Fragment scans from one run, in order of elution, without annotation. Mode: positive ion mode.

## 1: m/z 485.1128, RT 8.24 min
- <p m="225.041" h="5"/>
- <p m="485.113" h="100"/>

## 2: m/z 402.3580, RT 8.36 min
- <p m="283.264" h="100"/>
- <p m="284.267" h="20"/>
- <p m="311.295" h="17"/>
- <p m="312.296" h="5"/>
- <p m="402.359" h="7"/>

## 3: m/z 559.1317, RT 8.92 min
- <p m="223.060" h="2"/>
- <p m="224.067" h="1"/>
- <p m="225.062" h="4"/>
- <p m="286.013" h="2"/>
- <p m="287.004" h="2"/>
- <p m="299.059" h="2"/>
- <p m="300.061" h="2"/>
- <p m="301.057" h="3"/>
- <p m="355.069" h="4"/>
- <p m="357.068" h="6"/>
- <p m="358.071" h="2"/>
- <p m="559.132" h="100"/>

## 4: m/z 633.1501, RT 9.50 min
- <p m="73.048" h="1"/>
- <p m="223.063" h="3"/>
- <p m="224.066" h="1"/>
- <p m="225.043" h="2"/>
- <p m="225.063" h="2"/>
- <p m="227.042" h="1"/>
- <p m="285.008" h="1"/>
- <p m="286.010" h="1"/>
- <p m="287.002" h="1"/>
- <p m="299.066" h="3"/>
- <p m="300.060" h="1"/>
- <p m="301.058" h="2"/>
- <p m="355.070" h="2"/>
- <p m="356.072" h="3"/>
- <p m="357.066" h="3"/>
- <p m="358.066" h="1"/>
- <p m="360.031" h="1"/>
- <p m="361.025" h="1"/>
- <p m="372.096" h="1"/>
- <p m="373.101" h="1"/>
- <p m="631.585" h="1"/>
- <p m="633.149" h="100"/>

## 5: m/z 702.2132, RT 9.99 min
- <p m="73.046" h="18"/>
- <p m="167.054" h="42"/>
- <p m="184.886" h="13"/>
- <p m="216.926" h="14"/>
- <p m="223.066" h="68"/>
- <p m="224.067" h="17"/>
- <p m="225.047" h="28"/>
- <p m="281.051" h="23"/>
- <p m="285.010" h="56"/>
- <p m="297.085" h="25"/>
- <p m="299.064" h="89"/>
- <p m="300.061" h="30"/>
- <p m="301.058" h="14"/>
- <p m="355.069" h="100"/>
- <p m="356.073" h="48"/>
- <p m="357.067" h="15"/>
- <p m="359.034" h="99"/>
- <p m="360.030" h="31"/>
- <p m="361.027" h="20"/>
- <p m="371.102" h="44"/>
- <p m="372.098" h="16"/>
- <p m="429.089" h="45"/>

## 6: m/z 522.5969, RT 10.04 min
- <p m="298.348" h="6"/>
- <p m="522.598" h="100"/>

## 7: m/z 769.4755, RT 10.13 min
- <p m="195.001" h="6"/>
- <p m="325.212" h="8"/>
- <p m="467.255" h="6"/>
- <p m="489.235" h="12"/>
- <p m="766.526" h="5"/>
- <p m="769.475" h="100"/>

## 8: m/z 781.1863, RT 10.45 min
- <p m="146.981" h="2"/>
- <p m="184.073" h="30"/>
- <p m="185.074" h="2"/>
- <p m="225.039" h="1"/>
- <p m="299.068" h="2"/>
- <p m="300.061" h="2"/>
- <p m="355.071" h="2"/>
- <p m="356.067" h="2"/>
- <p m="357.069" h="2"/>
- <p m="373.102" h="2"/>
- <p m="597.485" h="2"/>
- <p m="719.465" h="2"/>
- <p m="721.482" h="2"/>
- <p m="778.529" h="1"/>
- <p m="779.485" h="1"/>
- <p m="779.531" h="2"/>
- <p m="781.188" h="100"/>

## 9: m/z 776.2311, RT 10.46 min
- <p m="73.048" h="9"/>
- <p m="146.982" h="18"/>
- <p m="184.074" h="14"/>
- <p m="223.065" h="24"/>
- <p m="224.064" h="15"/>
- <p m="225.042" h="15"/>
- <p m="281.050" h="12"/>
- <p m="285.010" h="32"/>
- <p m="287.015" h="9"/>
- <p m="297.080" h="19"/>
- <p m="299.063" h="45"/>
- <p m="300.061" h="13"/>
- <p m="355.069" h="100"/>
- <p m="356.070" h="50"/>
- <p m="357.065" h="18"/>
- <p m="359.031" h="35"/>
- <p m="360.028" h="17"/>
- <p m="371.101" h="27"/>
- <p m="372.106" h="9"/>
- <p m="374.090" h="8"/>
- <p m="429.091" h="17"/>
- <p m="430.092" h="10"/>

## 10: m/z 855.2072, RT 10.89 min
- <p m="216.925" h="3"/>
- <p m="218.917" h="2"/>
- <p m="225.050" h="2"/>
- <p m="285.012" h="2"/>
- <p m="301.063" h="2"/>
- <p m="355.075" h="6"/>
- <p m="357.069" h="6"/>
- <p m="855.205" h="100"/>

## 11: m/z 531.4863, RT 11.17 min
- <p m="90.974" h="7"/>
- <p m="195.973" h="6"/>
- <p m="529.418" h="5"/>
- <p m="531.488" h="100"/>

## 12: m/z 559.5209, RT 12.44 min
- <p m="90.976" h="7"/>
- <p m="226.954" h="5"/>
- <p m="237.982" h="5"/>
- <p m="559.518" h="100"/>

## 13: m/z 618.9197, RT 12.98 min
- <p m="351.969" h="25"/>
- <p m="393.972" h="19"/>
- <p m="415.971" h="27"/>
- <p m="455.986" h="20"/>
- <p m="477.995" h="22"/>
- <p m="540.005" h="100"/>
- <p m="558.016" h="45"/>
- <p m="615.578" h="40"/>
- <p m="616.584" h="22"/>

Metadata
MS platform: maXis
Sample: method: C18 reverse phase, positive ESI, maXis Impact; run type: blank
Data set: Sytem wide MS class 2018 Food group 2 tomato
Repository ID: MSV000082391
